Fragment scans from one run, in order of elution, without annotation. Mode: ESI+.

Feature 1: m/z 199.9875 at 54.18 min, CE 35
peaks = {
    158.917: 100,
    182.023: 3
}

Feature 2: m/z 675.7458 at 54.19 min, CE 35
peaks = {
    192.995: 9,
    225.236: 17,
    236.774: 19,
    249.214: 4,
    279.119: 5,
    303.366: 26,
    305.019: 23,
    313.213: 67,
    367.231: 25,
    425.177: 8,
    489.252: 9,
    546.922: 12,
    551.533: 31,
    556.982: 9,
    569.451: 38,
    574.065: 5,
    579.511: 14,
    588.349: 17,
    599.110: 27,
    612.057: 19,
    622.652: 53,
    629.058: 28,
    630.284: 7,
    632.029: 15,
    632.981: 7,
    634.767: 31,
    639.257: 5,
    639.995: 16,
    643.572: 54,
    647.897: 26,
    650.754: 32,
    657.117: 100,
    657.918: 34,
    665.902: 6,
    669.717: 10,
    672.764: 4
}

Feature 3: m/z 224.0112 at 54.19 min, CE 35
peaks = {
    109.119: 3,
    149.076: 4,
    152.135: 8,
    153.114: 9,
    181.033: 3,
    182.875: 100,
    195.185: 2,
    196.147: 4,
    200.884: 7,
    203.024: 2,
    205.202: 9,
    206.124: 12,
    207.063: 29,
    208.192: 19
}

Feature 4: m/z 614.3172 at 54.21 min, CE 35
peaks = {
    224.980: 17,
    231.220: 8,
    243.031: 15,
    287.268: 9,
    340.973: 11,
    345.360: 8,
    368.255: 5,
    381.923: 8,
    415.087: 9,
    426.092: 10,
    427.911: 9,
    451.188: 5,
    459.141: 6,
    463.375: 11,
    478.409: 5,
    492.226: 10,
    501.321: 12,
    508.260: 16,
    536.115: 6,
    542.560: 19,
    552.799: 5,
    555.284: 5,
    566.837: 17,
    567.780: 9,
    568.545: 19,
    572.160: 13,
    577.129: 18,
    578.280: 16,
    581.509: 7,
    590.843: 26,
    593.827: 20,
    595.523: 18,
    596.272: 100,
    597.316: 29,
    602.085: 8,
    604.610: 6
}

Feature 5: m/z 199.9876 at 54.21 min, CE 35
peaks = {
    158.854: 100,
    182.146: 2
}

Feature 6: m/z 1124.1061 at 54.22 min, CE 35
peaks = {
    574.336: 64,
    781.543: 36,
    879.497: 11,
    892.539: 60,
    991.053: 21,
    1065.841: 61,
    1070.083: 11,
    1096.948: 56,
    1107.209: 100
}

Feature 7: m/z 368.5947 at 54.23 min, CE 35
peaks = {
    111.982: 2,
    116.033: 7,
    130.081: 3,
    158.035: 3,
    194.972: 5,
    203.181: 3,
    212.091: 3,
    251.198: 5,
    252.247: 4,
    269.891: 3,
    282.026: 4,
    294.850: 4,
    306.233: 2,
    307.204: 4,
    308.978: 2,
    310.229: 5,
    311.257: 5,
    312.305: 4,
    322.213: 9,
    323.293: 4,
    324.168: 3,
    325.748: 4,
    327.232: 36,
    332.321: 10,
    333.361: 3,
    338.963: 2,
    340.398: 100,
    341.333: 21,
    342.125: 3,
    345.199: 7,
    348.005: 11,
    350.238: 72,
    351.290: 67,
    354.023: 3,
    358.840: 2,
    360.325: 3
}

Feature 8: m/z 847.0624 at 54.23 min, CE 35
peaks = {
    302.168: 3,
    341.247: 10,
    397.414: 10,
    521.042: 12,
    556.621: 12,
    608.894: 12,
    656.930: 7,
    704.373: 13,
    724.345: 23,
    747.749: 14,
    754.642: 6,
    758.220: 9,
    781.858: 6,
    786.107: 12,
    791.723: 12,
    811.760: 18,
    813.704: 8,
    820.592: 59,
    827.080: 23,
    828.728: 100,
    829.667: 8,
    839.456: 4
}

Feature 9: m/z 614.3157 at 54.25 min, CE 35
peaks = {
    187.085: 10,
    203.141: 12,
    222.057: 14,
    224.897: 6,
    232.286: 9,
    269.221: 5,
    297.177: 10,
    305.212: 9,
    316.098: 7,
    415.280: 7,
    418.297: 7,
    458.136: 7,
    469.370: 9,
    521.414: 8,
    525.058: 10,
    529.318: 8,
    537.868: 10,
    553.865: 6,
    559.751: 5,
    565.654: 13,
    567.838: 6,
    569.346: 6,
    570.568: 9,
    576.056: 8,
    577.689: 13,
    578.303: 7,
    588.153: 5,
    588.760: 7,
    590.769: 11,
    592.466: 14,
    593.881: 19,
    594.969: 9,
    596.374: 100,
    597.232: 68,
    597.853: 9,
    605.512: 27
}

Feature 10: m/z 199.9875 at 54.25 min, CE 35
peaks = {
    158.949: 100,
    181.997: 3
}

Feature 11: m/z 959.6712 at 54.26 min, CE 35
peaks = {
    309.174: 5,
    570.884: 20,
    638.613: 7,
    681.333: 44,
    804.677: 9,
    812.865: 19,
    818.888: 10,
    838.499: 25,
    870.638: 33,
    905.166: 19,
    913.835: 28,
    914.745: 22,
    941.050: 19,
    942.127: 100
}

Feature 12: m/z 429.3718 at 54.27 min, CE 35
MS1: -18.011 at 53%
peaks = {
    153.072: 3,
    163.056: 3,
    175.203: 6,
    177.093: 6,
    189.182: 3,
    213.185: 3,
    215.110: 3,
    216.976: 4,
    219.111: 4,
    221.149: 10,
    227.215: 3,
    231.279: 4,
    247.308: 9,
    253.209: 3,
    256.930: 7,
    269.193: 10,
    270.108: 8,
    273.199: 3,
    281.255: 8,
    295.263: 3,
    301.792: 3,
    310.218: 3,
    312.832: 5,
    313.790: 4,
    325.325: 3,
    329.268: 3,
    341.105: 20,
    344.787: 3,
    355.657: 5,
    369.367: 3,
    383.386: 14,
    411.302: 100,
    412.437: 4,
    415.264: 3,
    417.156: 12,
    421.107: 4
}

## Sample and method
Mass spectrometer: LTQ-FT (Thermo Fisher Scientific)
Sample: a blank or control run
Dataset: LC-MS analysis of parsley
Accession: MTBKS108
